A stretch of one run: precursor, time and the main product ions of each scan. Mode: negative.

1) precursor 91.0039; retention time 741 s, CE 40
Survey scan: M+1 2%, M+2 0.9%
53.1039 [7]; 54.7407 [8]; 73.7166 [9]; 89.0245 [100]

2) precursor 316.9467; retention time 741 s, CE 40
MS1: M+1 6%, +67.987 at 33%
112.9857 [100]

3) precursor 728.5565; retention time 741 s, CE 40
78.9591 [38]; 140.0116 [22]; 152.9952 [4]; 267.2322 [4]; 279.2321 [100]; 280.2354 [72]; 281.2469 [57]; 282.2511 [25]; 283.2553 [6]; 466.3270 [4]

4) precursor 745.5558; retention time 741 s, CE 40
78.9590 [43]; 140.0115 [22]; 142.0179 [5]; 152.9953 [6]; 196.0375 [8]; 202.9512 [20]; 269.2466 [5]; 270.2507 [4]; 280.2356 [4]; 281.2478 [100]; 282.2511 [76]; 283.2605 [45]; 284.2671 [30]; 285.2701 [11]; 295.2621 [5]; 296.2667 [5]

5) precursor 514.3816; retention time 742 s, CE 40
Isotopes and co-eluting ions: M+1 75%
78.9590 [23]; 112.9855 [4]; 142.0182 [6]; 156.0053 [11]; 311.3177 [30]; 312.3201 [71]; 313.3239 [100]; 314.3272 [83]

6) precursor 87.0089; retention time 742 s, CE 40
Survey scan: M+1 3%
80.8782 [14]; 84.9908 [14]; 87.0090 [100]

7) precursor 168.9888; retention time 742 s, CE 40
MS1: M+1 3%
85.0294 [82]; 97.0665 [100]; 100.9769 [57]; 100.9932 [53]; 125.0612 [74]; 158.1656 [52]; 168.9888 [76]

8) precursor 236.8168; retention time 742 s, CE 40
54.0175 [4]; 75.0532 [5]; 100.0051 [5]; 121.0291 [7]; 126.9046 [100]; 230.2187 [5]; 234.8182 [9]; 236.8172 [51]

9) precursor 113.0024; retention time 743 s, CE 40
68.9955 [100]; 84.9908 [3]; 113.0027 [5]

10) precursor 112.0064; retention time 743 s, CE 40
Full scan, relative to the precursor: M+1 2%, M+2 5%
68.9955 [100]

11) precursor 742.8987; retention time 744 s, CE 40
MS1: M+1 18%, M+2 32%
61.9882 [7]; 78.9591 [26]; 134.9875 [14]; 140.0114 [11]; 152.9953 [6]; 184.9841 [11]; 200.9543 [100]; 201.9569 [6]; 202.9513 [18]; 279.2321 [23]; 280.2355 [24]; 281.2475 [63]; 282.2503 [14]; 283.2640 [21]

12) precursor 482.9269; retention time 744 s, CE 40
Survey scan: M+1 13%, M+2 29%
53.9073 [6]; 57.0500 [5]; 58.0176 [5]; 78.9590 [63]; 96.9700 [9]; 134.9629 [22]; 134.9872 [9]; 152.9940 [8]; 153.9978 [6]; 155.0024 [23]; 156.0053 [100]; 200.9546 [39]; 281.2487 [9]; 282.2515 [6]; 282.2844 [7]; 283.2562 [12]; 284.2588 [24]; 391.4335 [7]

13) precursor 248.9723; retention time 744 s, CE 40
68.9957 [6]; 112.9857 [100]; 154.9733 [5]; 248.9725 [85]

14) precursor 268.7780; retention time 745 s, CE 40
126.9047 [100]; 268.7782 [25]

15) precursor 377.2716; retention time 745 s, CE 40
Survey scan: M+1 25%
61.9882 [70]; 62.9792 [13]; 78.9592 [100]; 96.9706 [15]; 134.8779 [16]; 192.9792 [18]; 231.8202 [16]; 239.8910 [14]; 256.8383 [15]; 311.1662 [17]

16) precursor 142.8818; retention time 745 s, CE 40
75.0089 [3]; 87.0089 [10]; 88.0407 [5]; 97.0676 [12]; 98.0712 [46]; 98.9725 [4]; 99.0456 [6]; 99.0553 [15]; 113.9259 [6]; 115.9205 [100]; 142.8819 [23]

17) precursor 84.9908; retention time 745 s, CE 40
58.2260 [26]; 68.8953 [26]; 77.2741 [27]; 83.0252 [35]; 84.9908 [100]

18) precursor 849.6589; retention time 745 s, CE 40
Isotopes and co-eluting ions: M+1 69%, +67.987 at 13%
78.9591 [100]; 112.9857 [3]; 122.9853 [4]; 168.0426 [47]; 169.0460 [11]

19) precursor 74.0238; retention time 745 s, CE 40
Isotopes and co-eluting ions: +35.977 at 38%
56.0130 [9]; 71.6910 [2]; 72.0170 [3]; 74.0238 [100]

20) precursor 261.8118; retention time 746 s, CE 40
126.9047 [100]; 257.9479 [3]; 259.8121 [4]; 261.8105 [22]

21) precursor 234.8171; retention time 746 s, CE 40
126.9047 [100]; 187.0955 [3]; 233.1541 [49]; 234.8170 [32]

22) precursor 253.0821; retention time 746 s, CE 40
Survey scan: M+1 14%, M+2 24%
58.0435 [4]; 68.9954 [5]; 75.0938 [5]; 90.0933 [6]; 112.9860 [11]; 131.1175 [6]; 160.8723 [7]; 181.1010 [5]; 253.0819 [100]

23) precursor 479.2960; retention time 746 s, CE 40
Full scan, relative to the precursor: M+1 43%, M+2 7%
78.9591 [34]; 140.0118 [5]; 152.9954 [10]; 153.9985 [4]; 156.0058 [5]; 281.2478 [100]; 282.2512 [84]; 283.2538 [34]

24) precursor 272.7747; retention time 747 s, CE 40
59.0137 [8]; 126.9047 [100]; 270.7775 [19]; 272.7755 [11]

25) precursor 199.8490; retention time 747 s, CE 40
57.9753 [100]; 59.0136 [4]; 139.1125 [10]

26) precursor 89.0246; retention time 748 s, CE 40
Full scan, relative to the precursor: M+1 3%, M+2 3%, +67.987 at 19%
51.0483 [2]; 71.0136 [3]; 73.4847 [2]; 79.6201 [2]; 83.1800 [2]; 89.0246 [100]

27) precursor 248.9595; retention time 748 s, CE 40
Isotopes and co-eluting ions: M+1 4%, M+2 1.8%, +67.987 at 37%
68.9956 [3]; 112.9857 [100]; 154.9731 [6]

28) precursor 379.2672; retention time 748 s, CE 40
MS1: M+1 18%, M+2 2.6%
61.9854 [4]; 61.9882 [29]; 67.8840 [4]; 78.9592 [28]; 96.9605 [100]; 279.3336 [5]; 321.2780 [7]; 333.2620 [5]

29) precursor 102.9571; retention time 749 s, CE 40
58.0286 [4]; 59.0137 [4]; 74.0007 [3]; 74.0240 [7]; 99.9264 [22]; 100.9613 [100]

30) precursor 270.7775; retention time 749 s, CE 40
59.0137 [4]; 126.9047 [100]; 268.7771 [7]; 270.7773 [31]

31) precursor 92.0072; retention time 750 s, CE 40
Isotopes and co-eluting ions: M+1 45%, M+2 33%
56.3544 [95]; 68.7235 [100]; 70.5179 [85]

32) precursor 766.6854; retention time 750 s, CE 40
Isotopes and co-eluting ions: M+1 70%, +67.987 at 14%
78.9590 [100]; 112.9859 [6]; 140.0113 [10]; 141.0146 [14]; 142.0181 [52]; 152.9954 [6]; 156.0052 [6]; 282.2820 [8]; 283.2547 [6]; 283.2863 [9]; 284.2634 [3]; 284.2906 [9]; 293.2795 [5]; 294.2826 [18]; 295.2855 [40]; 296.2892 [59]; 297.2935 [61]; 298.3045 [28]; 299.3083 [29]; 300.3203 [5]

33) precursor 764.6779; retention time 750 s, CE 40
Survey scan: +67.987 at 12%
78.9590 [100]; 112.9856 [5]; 140.0115 [13]; 141.0149 [10]; 142.0181 [44]; 152.9951 [6]; 156.0050 [5]; 201.0531 [4]; 281.2448 [6]; 281.2780 [4]; 282.2827 [8]; 283.2556 [5]; 292.2767 [6]; 293.2794 [18]; 294.2822 [39]; 295.2858 [66]; 296.2893 [67]; 297.2941 [54]; 298.3047 [22]; 299.3079 [14]

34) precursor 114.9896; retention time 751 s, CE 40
68.9955 [100]; 84.9909 [3]; 99.9264 [4]; 112.9856 [5]; 113.0029 [5]

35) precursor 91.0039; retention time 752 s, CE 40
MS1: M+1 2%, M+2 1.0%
59.1745 [8]; 72.2006 [9]; 84.0963 [8]; 85.0504 [9]; 89.0248 [100]

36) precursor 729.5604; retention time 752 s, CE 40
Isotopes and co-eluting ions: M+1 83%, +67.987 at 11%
78.9590 [56]; 140.0114 [35]; 152.9957 [3]; 156.0058 [3]; 267.2319 [13]; 268.2353 [4]; 279.2320 [100]; 280.2354 [94]; 281.2456 [73]; 282.2509 [42]; 283.2554 [11]; 466.3280 [4]; 467.3339 [4]

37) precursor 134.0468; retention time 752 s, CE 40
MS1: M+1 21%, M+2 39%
55.8900 [2]; 68.9957 [10]; 79.9575 [2]; 80.9651 [17]; 92.0259 [10]; 92.0510 [16]; 105.9605 [8]; 107.0367 [11]; 112.9848 [3]; 115.9205 [15]; 134.0469 [100]

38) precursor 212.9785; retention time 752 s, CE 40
68.9552 [3]; 71.0139 [4]; 83.0432 [3]; 87.0089 [7]; 197.9913 [100]; 198.9950 [6]

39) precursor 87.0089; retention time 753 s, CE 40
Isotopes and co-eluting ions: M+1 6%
87.0041 [16]; 87.0090 [100]

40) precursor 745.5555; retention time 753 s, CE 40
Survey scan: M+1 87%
78.9590 [46]; 140.0114 [26]; 142.0179 [4]; 152.9953 [5]; 196.0371 [8]; 269.2467 [5]; 270.2509 [4]; 280.2358 [7]; 281.2477 [100]; 282.2510 [71]; 283.2614 [48]; 284.2671 [32]; 285.2719 [9]; 295.2622 [7]; 296.2669 [5]

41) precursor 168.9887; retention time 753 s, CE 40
69.0344 [66]; 71.0136 [52]; 110.9074 [52]; 125.0609 [90]; 125.0968 [100]; 127.0763 [79]; 153.0056 [70]

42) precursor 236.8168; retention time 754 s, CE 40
56.9767 [3]; 112.1396 [4]; 121.0291 [6]; 126.9046 [100]; 234.8165 [7]; 236.8164 [39]

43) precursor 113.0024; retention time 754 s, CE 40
68.9955 [100]; 84.9910 [3]; 113.0028 [5]

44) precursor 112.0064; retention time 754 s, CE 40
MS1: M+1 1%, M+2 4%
68.9955 [100]

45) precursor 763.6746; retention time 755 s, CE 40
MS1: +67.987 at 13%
78.9590 [100]; 112.9856 [5]; 140.0114 [13]; 141.0144 [11]; 142.0181 [43]; 152.9953 [5]; 201.0550 [5]; 282.2826 [5]; 283.2858 [3]; 292.2755 [10]; 293.2785 [24]; 294.2825 [47]; 295.2859 [64]; 296.2896 [58]; 297.2948 [38]; 298.3052 [14]; 299.3099 [8]

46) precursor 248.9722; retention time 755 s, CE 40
112.9857 [100]; 154.9732 [8]; 248.9726 [100]

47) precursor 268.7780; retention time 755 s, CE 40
126.9047 [100]; 268.7780 [20]

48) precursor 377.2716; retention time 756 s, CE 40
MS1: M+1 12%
61.9882 [61]; 78.9589 [100]; 87.0090 [18]; 116.9504 [13]; 216.8585 [13]; 333.2646 [17]

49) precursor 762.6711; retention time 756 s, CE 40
78.9591 [100]; 112.9851 [5]; 140.0114 [13]; 141.0145 [12]; 142.0182 [45]; 152.9953 [8]; 156.0060 [6]; 281.2443 [7]; 281.2756 [4]; 282.2495 [6]; 282.2820 [6]; 291.2725 [6]; 292.2758 [18]; 293.2794 [39]; 294.2825 [62]; 295.2859 [69]; 296.2899 [54]; 297.2960 [31]; 298.3058 [12]; 299.3086 [7]

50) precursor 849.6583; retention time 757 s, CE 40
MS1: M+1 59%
78.9590 [100]; 112.9857 [4]; 168.0425 [52]; 169.0460 [10]

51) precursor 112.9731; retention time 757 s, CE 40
68.9955 [100]; 84.9909 [4]

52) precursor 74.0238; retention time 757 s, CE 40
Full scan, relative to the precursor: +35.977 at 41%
51.1050 [2]; 56.0130 [5]; 72.0169 [8]; 74.0238 [100]

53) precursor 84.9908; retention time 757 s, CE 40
83.0252 [36]; 84.9908 [100]

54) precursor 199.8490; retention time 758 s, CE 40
57.9753 [100]; 59.0136 [3]; 139.1126 [7]

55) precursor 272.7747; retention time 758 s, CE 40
59.0137 [4]; 126.9047 [100]; 270.7768 [22]; 272.7747 [22]

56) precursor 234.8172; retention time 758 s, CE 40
99.9265 [3]; 116.9207 [3]; 126.9047 [100]; 233.1543 [30]; 234.8171 [27]

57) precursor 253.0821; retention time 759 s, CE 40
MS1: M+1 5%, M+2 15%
50.7361 [8]; 52.5971 [7]; 81.6117 [8]; 110.1149 [8]; 112.9859 [11]; 129.7200 [9]; 197.3085 [8]; 226.5208 [11]; 253.0827 [100]

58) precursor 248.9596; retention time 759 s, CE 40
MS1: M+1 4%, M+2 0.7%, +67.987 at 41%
68.9957 [5]; 112.9857 [100]; 154.9731 [6]; 205.1588 [14]

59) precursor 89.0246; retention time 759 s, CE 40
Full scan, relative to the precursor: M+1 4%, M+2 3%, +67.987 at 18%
63.8540 [2]; 71.2593 [3]; 89.0246 [100]

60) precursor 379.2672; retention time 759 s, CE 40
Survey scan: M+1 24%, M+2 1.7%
61.9881 [100]; 67.9638 [11]; 74.0805 [12]; 78.9591 [70]; 96.9606 [76]; 263.1315 [11]; 282.2068 [13]; 301.8697 [13]; 321.2773 [14]; 333.2632 [17]

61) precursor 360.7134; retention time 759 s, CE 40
61.9881 [4]; 126.9047 [100]; 360.7144 [18]

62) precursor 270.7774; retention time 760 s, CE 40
59.0137 [4]; 126.9047 [100]; 268.7787 [7]; 270.7773 [29]

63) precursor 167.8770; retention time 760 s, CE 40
57.9753 [3]; 68.0557 [3]; 68.9957 [5]; 83.0503 [3]; 84.0211 [3]; 97.0298 [3]; 97.0664 [6]; 125.0972 [4]; 153.0067 [3]; 167.8770 [100]

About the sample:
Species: Caenorhabditis elegans
Preparation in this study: Pooled samples resuspended in 120 uL water; HSS T3 UPLC, water/acetonitrile with 0.1% formic acid gradient; Q Exactive Orbitrap, positive and negative, 70-1000 m/z, data-dependent MS/MS.
Sample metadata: method: negative mode; fraction: 4.5-5 min; treatment: heat shock; fractionation: fraction 4.5-5 min
Study: Heatshock response of C. elegans using IROA (II)
Repository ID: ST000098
